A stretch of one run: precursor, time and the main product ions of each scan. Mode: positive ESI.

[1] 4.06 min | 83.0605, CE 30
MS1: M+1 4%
56.0499 2
83.0605 100

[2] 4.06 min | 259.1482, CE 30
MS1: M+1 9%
50.2671 96
59.8247 83
82.3309 87
83.9947 100
92.8544 88
176.5601 94
250.0931 97

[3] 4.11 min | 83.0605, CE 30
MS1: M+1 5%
56.0499 2
83.0605 100

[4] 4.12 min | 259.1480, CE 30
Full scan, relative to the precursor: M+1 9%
50.6234 91
54.3023 92
78.8051 86
106.1480 92
126.7287 93
132.9871 97
171.0802 100

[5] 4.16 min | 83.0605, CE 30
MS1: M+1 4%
56.0499 2
83.0606 100

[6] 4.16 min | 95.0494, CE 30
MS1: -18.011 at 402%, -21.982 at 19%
67.0546 28
95.0495 100

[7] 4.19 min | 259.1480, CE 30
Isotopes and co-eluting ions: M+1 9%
62.1134 98
75.8877 83
86.0970 100
139.4980 88

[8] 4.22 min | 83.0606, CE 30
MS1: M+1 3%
56.0498 2
83.0605 100

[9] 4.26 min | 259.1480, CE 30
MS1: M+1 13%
56.4872 62
96.6334 66
117.3996 62
179.2479 70
181.4372 70
211.7055 100

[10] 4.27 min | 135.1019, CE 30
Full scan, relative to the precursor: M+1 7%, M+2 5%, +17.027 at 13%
50.6634 65
73.0650 100
77.6375 67
89.7439 68
122.8449 67
123.5701 72

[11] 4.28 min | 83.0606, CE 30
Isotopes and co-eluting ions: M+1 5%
56.0499 2
83.0605 100

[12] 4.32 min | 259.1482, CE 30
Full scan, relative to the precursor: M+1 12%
135.9246 99
156.7102 100
202.8789 75

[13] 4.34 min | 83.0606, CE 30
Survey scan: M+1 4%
56.0499 2
83.0605 100

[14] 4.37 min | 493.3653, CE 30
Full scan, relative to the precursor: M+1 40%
56.9578 5
93.0982 6
138.9987 6
308.6717 6
309.2589 52
337.2531 26
355.2636 49
358.3151 6
373.2745 9
430.2961 30
448.3070 100

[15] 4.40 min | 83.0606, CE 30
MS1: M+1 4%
56.0498 2
83.0605 100

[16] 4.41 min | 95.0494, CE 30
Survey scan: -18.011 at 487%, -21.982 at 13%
67.0544 27
95.0493 100

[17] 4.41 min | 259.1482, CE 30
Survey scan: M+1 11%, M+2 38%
50.4903 79
52.7514 96
66.0984 83
93.9041 100
157.6258 90

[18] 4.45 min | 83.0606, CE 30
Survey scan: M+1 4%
56.0499 2
83.0606 100

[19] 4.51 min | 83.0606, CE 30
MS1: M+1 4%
56.0499 2
83.0605 100

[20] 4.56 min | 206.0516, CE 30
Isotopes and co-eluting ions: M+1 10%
86.8636 1
131.0617 1
163.0332 1
164.0406 35
165.0246 6
171.9855 1
206.0513 100

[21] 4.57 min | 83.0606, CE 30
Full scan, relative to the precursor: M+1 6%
56.0499 3
83.0605 100

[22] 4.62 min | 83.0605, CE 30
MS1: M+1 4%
56.0499 2
83.0605 100

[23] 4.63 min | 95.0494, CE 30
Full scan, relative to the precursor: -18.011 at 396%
67.0546 31
95.0494 100

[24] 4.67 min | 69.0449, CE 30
69.0449 100

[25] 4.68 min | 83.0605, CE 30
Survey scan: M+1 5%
56.0499 2
83.0605 100

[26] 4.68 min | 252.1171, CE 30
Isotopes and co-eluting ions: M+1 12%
146.1701 2
147.9113 2
164.0356 13
165.0487 5
174.0787 4
206.0470 53
207.0589 100
224.0577 5

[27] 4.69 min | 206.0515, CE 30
131.0610 1
163.0330 2
164.0406 37
165.0247 6
206.0513 100

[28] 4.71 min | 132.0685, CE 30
85.9448 2
100.0602 2
132.0685 100

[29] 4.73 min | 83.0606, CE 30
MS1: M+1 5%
56.0499 2
83.0606 100

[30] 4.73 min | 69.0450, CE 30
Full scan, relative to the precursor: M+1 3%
69.0449 100

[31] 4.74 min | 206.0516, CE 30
132.0692 1
163.0326 2
164.0406 38
165.0246 6
206.0513 100

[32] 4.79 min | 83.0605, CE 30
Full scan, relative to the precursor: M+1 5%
56.0499 2
83.0606 100

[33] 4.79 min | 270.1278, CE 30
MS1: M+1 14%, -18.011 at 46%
54.1290 2
63.8051 2
71.7698 2
181.0431 4
200.5447 2
207.0594 100
225.0706 13

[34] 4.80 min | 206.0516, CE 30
163.0332 2
164.0407 34
165.0248 5
206.0514 100

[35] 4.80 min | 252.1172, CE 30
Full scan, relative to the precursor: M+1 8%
71.0243 3
164.0356 7
174.0798 4
206.0462 37
207.0588 100

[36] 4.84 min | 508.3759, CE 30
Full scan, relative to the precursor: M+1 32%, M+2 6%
59.0607 100

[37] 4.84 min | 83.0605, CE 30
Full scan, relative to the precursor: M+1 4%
56.0499 2
83.0606 100

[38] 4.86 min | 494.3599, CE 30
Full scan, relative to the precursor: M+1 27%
125.0873 26
304.7095 30
415.3025 36
448.3440 26
476.1825 100
494.3583 45

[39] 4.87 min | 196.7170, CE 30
67.0545 51
81.0700 95
84.0446 100
95.0857 88

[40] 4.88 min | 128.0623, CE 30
92.0886 2
123.6650 2
128.0623 100

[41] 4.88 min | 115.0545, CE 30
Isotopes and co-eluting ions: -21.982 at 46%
63.9075 3
72.0805 4
115.0545 100

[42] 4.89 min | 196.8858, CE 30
155.0855 100
169.1014 75

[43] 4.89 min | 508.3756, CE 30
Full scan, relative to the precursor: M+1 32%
59.0607 100

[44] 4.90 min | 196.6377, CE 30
81.0700 89
84.0445 100
95.0857 95
178.1598 57

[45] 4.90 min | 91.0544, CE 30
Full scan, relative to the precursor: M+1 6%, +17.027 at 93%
65.0388 16
91.0544 100

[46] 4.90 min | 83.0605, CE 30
56.0499 2
83.0605 100

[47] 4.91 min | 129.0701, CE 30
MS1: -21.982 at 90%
55.7755 4
65.6496 4
70.9331 4
129.0706 100

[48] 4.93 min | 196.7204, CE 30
81.0701 88
84.0445 100
95.0857 98

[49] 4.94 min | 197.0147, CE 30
84.0446 100

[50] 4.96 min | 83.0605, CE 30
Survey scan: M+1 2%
56.0499 2
83.0605 100

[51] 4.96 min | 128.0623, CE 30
74.4049 2
100.0753 2
128.0623 100

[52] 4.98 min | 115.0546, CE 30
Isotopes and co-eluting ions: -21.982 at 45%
65.5575 4
72.0809 6
72.2125 4
115.0545 100

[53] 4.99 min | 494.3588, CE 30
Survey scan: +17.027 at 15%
104.8781 11
117.8460 11
337.3027 12
414.2994 100
494.3617 51

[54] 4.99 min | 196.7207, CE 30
67.0545 49
81.0701 99
84.0445 100
95.0858 85

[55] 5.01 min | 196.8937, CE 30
155.0867 100

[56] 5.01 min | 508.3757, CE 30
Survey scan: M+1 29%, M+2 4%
59.0607 100

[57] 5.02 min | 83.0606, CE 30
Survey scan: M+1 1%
56.0499 2
83.0606 100

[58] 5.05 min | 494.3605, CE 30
82.9681 3
86.9548 4
107.1034 3
290.7942 3
355.3621 3
396.3288 38
414.3420 100
494.3622 8

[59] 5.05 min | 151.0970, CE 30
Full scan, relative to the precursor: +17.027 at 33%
89.0600 100
151.0971 4

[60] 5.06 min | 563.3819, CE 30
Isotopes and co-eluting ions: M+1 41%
114.0666 100

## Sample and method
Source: Homo sapiens
Mass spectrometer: Thermo Q Exactive Plus Orbitrap
Sample: material: jejunum lumen supernatant; method: HILIC, positive mode; time: time point 17; factor: Time point 17
Title: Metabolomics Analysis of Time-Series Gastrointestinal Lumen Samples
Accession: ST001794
